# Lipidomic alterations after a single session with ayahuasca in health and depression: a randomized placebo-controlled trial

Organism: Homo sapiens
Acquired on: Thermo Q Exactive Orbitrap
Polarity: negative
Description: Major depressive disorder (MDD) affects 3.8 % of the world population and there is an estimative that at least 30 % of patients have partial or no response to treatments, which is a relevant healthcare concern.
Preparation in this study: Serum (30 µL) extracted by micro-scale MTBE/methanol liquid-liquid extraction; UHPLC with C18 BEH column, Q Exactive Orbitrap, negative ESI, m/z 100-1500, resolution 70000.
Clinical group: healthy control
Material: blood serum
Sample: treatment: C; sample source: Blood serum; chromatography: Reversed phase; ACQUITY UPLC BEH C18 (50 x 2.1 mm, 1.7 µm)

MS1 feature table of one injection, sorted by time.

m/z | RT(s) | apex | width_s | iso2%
142.9097 | 298 | 9.8e4 | 65 | -
197.9631 | 298 | 2.4e5 | 53 | -
146.9708 | 298 | 1.5e5 | 89 | -
276.9313 | 298 | 1.0e5 | 51 | -
189.0073 | 298 | 7.7e4 | 6 | -
211.9312 | 299 | 9.5e4 | 31 | -
216.9158 | 300 | 1.2e5 | 12 | -
461.2394 | 300 | 7.8e4 | 11 | -
216.9888 | 301 | 1.2e5 | 6 | -
490.8728 | 301 | 8.2e4 | 20 | -
818.5861 | 302 | 7.8e4 | 17 | -
146.9600 | 303 | 1.8e5 | 12 | -
257.1030 | 303 | 1.1e5 | 33 | -
619.2995 | 303 | 8.4e4 | 15 | -
375.1661 | 304 | 8.5e4 | 16 | -
217.0117 | 305 | 2.2e5 | 5 | -
415.2337 | 305 | 1.1e5 | 22 | -
219.9991 | 305 | 9.8e4 | 42 | -
313.1652 | 305 | 1.1e5 | 41 | -
357.1919 | 305 | 9.7e4 | 12 | -
331.1762 | 305 | 8.7e4 | 8 | -
140.9721 | 306 | 1.5e5 | 48 | -
216.9888 | 306 | 1.3e5 | 12 | -
387.2026 | 306 | 1.0e5 | 65 | -
418.9128 | 306 | 8.9e4 | 29 | -
183.0048 | 307 | 8.2e4 | 9 | -
141.0114 | 308 | 2.7e5 | 14 | -
552.3307 | 308 | 1.2e5 | 9 | -
217.0879 | 308 | 1.5e5 | 30 | -
141.0612 | 308 | 1.4e5 | 25 | -
147.0132 | 308 | 8.1e4 | 55 | -
300.2628 | 308 | 7.7e4 | 7 | -
243.1601 | 309 | 1.0e5 | 10 | -
375.2932 | 309 | 1.0e5 | 37 | -
347.8782 | 309 | 9.6e4 | 6 | -
578.3462 | 310 | 3.1e5 | 8 | -
146.9600 | 310 | 1.8e5 | 21 | -
411.1615 | 311 | 9.0e4 | 4 | -
286.9509 | 311 | 7.9e4 | 17 | -
407.2652 | 311 | 1.1e5 | 100 | -
113.0608 | 311 | 1.0e5 | 14 | -
301.0106 | 312 | 1.2e5 | 49 | -
125.0431 | 312 | 1.0e5 | 37 | -
255.9605 | 312 | 8.4e4 | 19 | -
547.3116 | 312 | 8.2e4 | 4 | -
213.0155 | 312 | 8.0e4 | 4 | -
280.2363 | 313 | 1.5e5 | 36 | -
116.9209 | 313 | 8.6e4 | 6 | -
285.2071 | 313 | 8.3e4 | 5 | -
371.1708 | 313 | 8.3e4 | 13 | -
206.9804 | 313 | 8.0e4 | 11 | -
301.1655 | 313 | 7.9e4 | 20 | -
365.2464 | 313 | 3.2e5 | 6 | 44
671.2678 | 313 | 2.7e5 | 6 | -
698.2863 | 313 | 2.4e5 | 6 | -
448.9967 | 313 | 9.7e4 | 6 | -
681.2961 | 314 | 2.5e5 | 6 | -
375.2750 | 314 | 1.2e5 | 6 | -
465.2796 | 314 | 9.8e4 | 22 | -
217.1081 | 314 | 9.1e4 | 26 | -
118.0411 | 314 | 9.0e4 | 19 | -
343.1760 | 314 | 8.9e4 | 27 | -
345.1553 | 314 | 8.1e4 | 35 | -
172.1060 | 314 | 8.1e4 | 8 | -
141.0117 | 315 | 3.0e5 | 13 | -
217.0902 | 315 | 1.4e5 | 9 | -
251.1481 | 315 | 8.8e4 | 8 | -
508.8128 | 315 | 8.8e4 | 11 | -
111.0200 | 316 | 9.7e4 | 19 | -
424.8561 | 316 | 8.6e4 | 9 | -
215.1652 | 316 | 8.6e4 | 24 | -
156.9513 | 316 | 8.4e4 | 5 | -
229.1443 | 316 | 8.3e4 | 28 | -
222.9765 | 317 | 8.1e4 | 12 | -
361.1868 | 317 | 8.1e4 | 6 | -
141.0113 | 318 | 2.5e5 | 6 | -
300.0812 | 318 | 1.0e5 | 12 | -
155.1077 | 318 | 9.6e4 | 78 | -
494.8280 | 318 | 8.2e4 | 12 | -
316.9253 | 318 | 9.5e4 | 11 | -
372.8657 | 318 | 9.1e4 | 10 | -
129.0194 | 318 | 8.0e4 | 11 | -
217.0136 | 319 | 2.9e5 | 12 | -
457.9982 | 319 | 1.0e5 | 47 | -
406.9362 | 319 | 1.0e5 | 43 | -
171.0663 | 319 | 9.4e4 | 19 | -
597.2170 | 319 | 8.2e4 | 4 | -
347.8783 | 319 | 8.0e4 | 12 | -
146.9610 | 321 | 1.4e5 | 6 | -
300.2625 | 321 | 8.8e4 | 10 | -
832.5708 | 322 | 1.1e5 | 17 | -
538.9984 | 323 | 2.4e5 | 131 | -
146.9603 | 323 | 1.8e5 | 15 | -
161.0454 | 323 | 9.4e4 | 8 | -
125.9002 | 323 | 9.3e4 | 7 | -
547.3112 | 323 | 8.8e4 | 8 | -
391.3155 | 323 | 8.7e4 | 11 | -
187.1339 | 323 | 7.9e4 | 9 | -
442.9795 | 324 | 1.5e5 | 41 | -
329.1605 | 324 | 1.2e5 | 35 | -
